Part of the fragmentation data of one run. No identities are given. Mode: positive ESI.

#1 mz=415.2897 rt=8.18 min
221.084:49 279.193:97 280.190:65 318.290:45 345.239:100 349.278:48 404.221:45 413.257:65 413.289:62 413.315:60

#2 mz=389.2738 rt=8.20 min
152.984:48 185.132:48 255.111:56 257.204:54 319.093:61 325.203:76 346.312:49 355.085:55 387.253:56 387.291:100

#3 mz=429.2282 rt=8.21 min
151.031:52 177.110:54 226.949:80 232.096:57 261.119:53 273.184:61 346.171:49 349.266:100 366.243:56 370.709:57

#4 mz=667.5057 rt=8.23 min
345.238:100 346.241:36 347.249:5 664.448:5

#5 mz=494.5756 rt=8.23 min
133.080:48 133.098:54 158.959:51 173.081:63 309.282:49 313.275:48 338.214:62 351.199:58 429.223:100 492.801:49

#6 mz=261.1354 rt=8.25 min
113.055:19 121.163:18 137.128:31 140.104:21 194.113:19 219.099:18 232.103:24 258.281:37 259.154:17 259.281:100

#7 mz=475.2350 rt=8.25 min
152.062:9 173.096:9 199.046:9 339.137:100 340.132:14 349.191:9 357.146:10 470.232:9 473.196:10 473.332:13

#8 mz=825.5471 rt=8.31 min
199.052:40 236.908:40 335.216:41 350.204:59 497.312:51 625.448:44 695.449:45 808.558:46 822.495:81 823.526:100

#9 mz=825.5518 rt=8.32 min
120.085:32 143.069:31 296.117:31 308.234:33 313.272:56 497.310:83 498.301:49 569.275:53 821.472:34 823.524:100

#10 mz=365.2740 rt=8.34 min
149.091:41 158.962:34 179.101:50 222.156:100 249.144:43 251.161:32 263.162:75 277.174:33 347.253:48 363.162:33

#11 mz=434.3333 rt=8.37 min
193.122:30 226.185:24 239.233:24 258.191:27 279.199:29 342.201:29 365.263:100 375.322:30 387.245:27 431.241:29

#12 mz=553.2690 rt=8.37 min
163.071:28 286.323:29 348.682:29 369.303:35 377.720:29 415.106:31 419.183:38 425.203:31 536.393:29 551.358:100

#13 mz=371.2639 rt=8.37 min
187.068:26 196.070:21 213.174:25 218.122:23 263.133:25 327.225:23 356.271:23 369.198:36 369.244:100 369.442:25

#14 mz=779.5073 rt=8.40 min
153.090:53 251.127:50 287.160:100 313.269:48 333.201:56 469.282:61 533.417:56 551.280:55 617.447:63 777.798:50

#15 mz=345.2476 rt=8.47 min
122.017:69 138.978:64 155.108:100 173.115:62 186.141:60 202.152:65 207.104:81 227.099:72 328.204:67 342.260:74

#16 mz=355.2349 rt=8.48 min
109.100:69 146.116:55 177.129:46 189.162:58 197.189:51 247.144:47 277.214:59 304.238:50 328.253:45 335.295:100

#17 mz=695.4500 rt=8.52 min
243.081:12 256.163:8 347.254:64 348.255:11 371.255:100 372.258:35 439.198:8 497.303:37 498.308:11 533.390:7

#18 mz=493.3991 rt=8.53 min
173.081:71 207.172:69 252.100:70 302.861:90 330.238:69 357.237:67 359.252:83 490.326:80 490.484:77 491.269:100

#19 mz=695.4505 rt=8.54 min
313.273:6 314.275:6 347.254:71 348.258:18 371.254:100 372.256:20 439.195:14 497.309:18 498.313:8 693.460:5

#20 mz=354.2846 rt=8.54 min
48.016:61 123.114:71 139.008:61 166.088:67 237.076:81 288.918:100 307.196:61 331.299:65 352.162:62 352.212:68

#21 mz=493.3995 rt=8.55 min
102.036:64 237.074:56 242.284:65 279.237:55 287.054:64 288.922:55 295.296:61 427.249:69 439.225:55 491.296:100

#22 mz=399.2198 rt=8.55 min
195.079:69 226.212:91 297.173:73 321.198:90 321.232:100 326.258:73 351.318:69 365.173:69 379.311:78 381.388:70

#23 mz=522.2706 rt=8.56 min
149.057:10 185.035:10 208.096:9 404.275:25 405.284:14 426.257:36 462.236:100 463.243:29 464.236:23 465.237:16

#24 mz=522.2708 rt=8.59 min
386.191:16 404.281:36 426.259:36 462.234:100 462.346:17 463.236:52 464.234:46 465.239:17 519.303:18 520.375:17

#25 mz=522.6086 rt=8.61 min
270.309:88 313.274:53 347.278:41 363.193:43 452.838:42 462.236:100 519.307:69 519.352:59 520.335:59 520.577:50

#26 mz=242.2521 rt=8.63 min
98.101:74 98.964:94 167.106:78 168.093:82 176.957:77 182.113:75 186.117:100 200.123:85 205.164:74 212.129:89

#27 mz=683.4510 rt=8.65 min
107.086:98 126.026:84 179.105:91 288.933:87 290.087:86 347.256:100 359.255:87 364.246:100 471.265:87 589.393:93

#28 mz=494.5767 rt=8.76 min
162.066:78 179.142:76 242.286:100 288.928:81 295.187:81 302.806:78 321.091:83 329.816:84 437.233:94 485.267:79

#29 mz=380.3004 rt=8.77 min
187.068:30 237.135:32 295.195:88 295.228:32 301.205:37 313.201:100 314.211:36 315.240:30 378.291:50 378.334:31

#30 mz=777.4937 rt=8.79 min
285.239:32 331.189:18 469.275:100 470.277:48 549.266:32 550.263:16 553.296:20 774.533:18 775.455:17 775.512:20

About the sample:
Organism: Cyanobacteria
MS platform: maXis
Preparation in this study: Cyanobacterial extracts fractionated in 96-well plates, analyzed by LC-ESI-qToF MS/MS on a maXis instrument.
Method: LC-ESI-qToF MS/MS, maXis
Dataset: Cyanobacteria
